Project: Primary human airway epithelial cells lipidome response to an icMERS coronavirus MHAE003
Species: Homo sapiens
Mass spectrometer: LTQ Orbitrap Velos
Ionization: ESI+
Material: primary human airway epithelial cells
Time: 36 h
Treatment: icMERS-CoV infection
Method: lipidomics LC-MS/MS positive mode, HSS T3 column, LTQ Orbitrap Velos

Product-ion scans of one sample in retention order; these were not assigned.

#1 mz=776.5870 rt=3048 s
idx	Product m/z	I
1	184.0833	100
2	390.4521	10
3	577.7239	11
4	591.7526	39
5	593.7014	9
6	716.7225	15
7	717.6802	41
8	718.8605	21
9	758.8490	26
10	759.8696	9

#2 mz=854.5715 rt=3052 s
idx	Product m/z	I
1	184.2149	72
2	588.7708	26
3	695.5997	27
4	791.6702	28
5	794.8258	60
6	796.9313	36
7	819.2112	25
8	820.9247	26
9	837.0127	93
10	837.9298	100

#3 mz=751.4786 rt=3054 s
idx	Product m/z	I
1	184.1120	2
2	361.3730	2
3	390.3891	11
4	391.3990	8
5	610.8543	1
6	647.6567	20
7	705.6428	100
8	732.7894	4
9	733.8511	6

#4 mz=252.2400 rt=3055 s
idx	Product m/z	I
1	138.1655	100
2	153.1803	100
3	153.8261	7
4	155.1813	19
5	155.8872	2

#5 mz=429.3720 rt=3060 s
idx	Product m/z	I
1	173.1176	16
2	201.1906	100
3	201.7993	16
4	219.2411	7
5	319.1000	12
6	341.1894	24
7	342.1354	4
8	371.3692	3
9	411.4576	15
10	412.4752	4

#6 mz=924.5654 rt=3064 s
idx	Product m/z	I
1	184.0735	13
2	227.2000	100
3	228.2038	51
4	255.2317	19
5	256.2346	13
6	281.2480	12
7	309.2784	75
8	310.2818	58
9	311.2821	9
10	322.1036	8

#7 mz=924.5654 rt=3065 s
idx	Product m/z	I
1	227.2292	19
2	281.2794	6
3	309.3464	32
4	577.7200	4
5	730.8394	100
6	731.9408	3
7	866.7911	4
8	893.0492	5
9	905.9321	3
10	906.8643	14

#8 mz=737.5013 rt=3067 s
idx	Product m/z	I
1	160.8115	3
2	184.0732	100
3	185.0771	11
4	186.0757	4
5	552.5086	6
6	577.4878	3
7	603.5035	3
8	605.3773	12
9	639.4424	11
10	661.4390	10

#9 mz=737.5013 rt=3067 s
idx	Product m/z	I
1	184.0991	48
2	185.0170	9
3	551.8079	6
4	552.7589	79
5	596.8391	5
6	639.5960	41
7	677.8203	6
8	679.6084	100
9	718.8866	5
10	719.8314	18

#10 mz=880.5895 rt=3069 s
idx	Product m/z	I
1	398.2755	26
2	490.7260	25
3	604.0893	40
4	628.9818	37
5	744.1543	32
6	781.1348	46
7	793.6039	26
8	845.0361	49
9	863.1351	100
10	863.9543	52

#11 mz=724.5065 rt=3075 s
idx	Product m/z	I
1	102.0915	2
2	184.0732	10
3	437.1871	4
4	493.2501	31
5	495.2652	13
6	507.2676	2
7	549.3123	100
8	551.3278	7
9	605.3755	78
10	661.4376	24

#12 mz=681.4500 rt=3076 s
idx	Product m/z	I
1	475.2587	5
2	494.2534	8
3	495.2575	12
4	497.2709	7
5	550.3159	32
6	551.3187	68
7	553.3338	6
8	606.3771	19
9	607.3815	100
10	663.4434	43

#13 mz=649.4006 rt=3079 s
idx	Product m/z	I
1	227.2006	38
2	255.2319	38
3	256.2354	12
4	363.1721	26
5	387.1722	48
6	481.2138	16
7	495.2657	13
8	537.2764	100
9	593.3394	59
10	649.4000	12

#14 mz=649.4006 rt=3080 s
idx	Product m/z	I
1	227.2406	10
2	228.2379	2
3	255.3017	11
4	256.2557	3
5	387.2762	5
6	443.3486	4
7	537.4414	7
8	593.4735	100
9	594.1437	6
10	631.7338	2

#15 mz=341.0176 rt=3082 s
idx	Product m/z	I
1	81.0562	4
2	97.0744	6
3	136.9955	4
4	191.1065	3
5	206.1736	3
6	223.1258	3
7	268.3098	2
8	282.2597	2
9	325.1812	100
10	326.2593	10

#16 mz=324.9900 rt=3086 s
idx	Product m/z	I
1	282.3143	1
2	309.9621	1
3	324.9869	100

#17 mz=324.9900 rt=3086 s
idx	Product m/z	I
1	97.1314	20
2	165.2140	26
3	170.1726	30
4	202.1404	18
5	233.2538	24
6	255.2891	19
7	269.3020	100
8	283.3291	49
9	290.0892	21
10	293.2329	23

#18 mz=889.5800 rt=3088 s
idx	Product m/z	I
1	603.7971	22
2	607.4540	11
3	627.8854	8
4	628.8157	13
5	629.7970	64
6	757.0267	19
7	757.8757	31
8	758.8256	100
9	830.4613	8
10	871.9955	26

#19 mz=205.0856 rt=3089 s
idx	Product m/z	I
1	104.1434	24
2	121.0728	52
3	135.0640	88
4	145.1923	8
5	148.1946	100
6	164.2032	58
7	193.2421	21

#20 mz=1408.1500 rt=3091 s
idx	Product m/z	I
1	686.7944	3
2	703.8328	86
3	704.8244	100
4	705.8101	24
5	717.8860	3
6	718.9220	4
7	886.3077	6
8	886.9691	52
9	887.9506	80
10	888.9166	20

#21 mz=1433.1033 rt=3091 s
idx	Product m/z	I
1	685.9198	2
2	703.7926	61
3	717.8055	3
4	730.7420	79
5	744.7747	8
6	833.9127	2
7	886.9509	2
8	913.2371	9
9	913.9149	100
10	914.7085	2

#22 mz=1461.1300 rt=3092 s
idx	Product m/z	I
1	703.8099	39
2	704.8315	40
3	705.8369	9
4	730.8016	10
5	756.8381	54
6	757.8195	71
7	758.8174	18
8	939.8708	56
9	940.9181	100
10	941.9037	24

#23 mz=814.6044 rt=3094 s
idx	Product m/z	I
1	184.0875	31
2	409.4477	11
3	466.5219	10
4	577.7105	9
5	627.9248	15
6	628.9099	30
7	629.7912	100
8	669.8058	8
9	756.8224	67
10	779.9563	9

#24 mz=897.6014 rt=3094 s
idx	Product m/z	I
1	340.3007	20
2	592.8895	22
3	703.9408	42
4	706.0819	33
5	724.0131	46
6	756.8723	68
7	780.9882	100
8	866.8177	39
9	879.1984	36
10	880.0303	41

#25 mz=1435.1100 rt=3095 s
idx	Product m/z	I
1	703.7742	50
2	704.8126	51
3	705.8284	9
4	730.7980	54
5	731.8029	70
6	732.8036	17
7	745.9438	7
8	913.8864	69
9	914.8942	100
10	915.8905	30

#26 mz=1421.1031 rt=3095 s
idx	Product m/z	I
1	685.8252	2
2	690.7760	2
3	703.7451	61
4	717.8708	6
5	718.7421	79
6	732.7580	10
7	821.9417	2
8	886.8486	1
9	901.7935	100
10	902.6570	2

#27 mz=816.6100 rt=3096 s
idx	Product m/z	I
1	184.1488	100
2	518.5342	21
3	561.7388	10
4	603.7334	13
5	631.7795	35
6	731.7987	19
7	756.7423	24
8	757.7710	24
9	798.8907	29
10	799.9556	27

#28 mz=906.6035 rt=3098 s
idx	Product m/z	I
1	267.0986	52
2	429.2528	51
3	525.0118	63
4	605.7935	71
5	645.9104	70
6	832.9846	57
7	847.0635	52
8	879.8888	86
9	889.1945	100
10	890.0814	76

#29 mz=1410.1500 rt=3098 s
idx	Product m/z	I
1	98.9843	2
2	104.1073	1
3	124.9999	5
4	184.0732	100
5	185.0769	19
6	186.0775	11
7	187.0812	1

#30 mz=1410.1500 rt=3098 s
idx	Product m/z	I
1	703.8134	40
2	704.8119	92
3	705.8077	100
4	706.8208	55
5	707.8110	7
6	886.9048	18
7	887.9576	59
8	888.9231	85
9	889.9189	53
10	890.8798	10
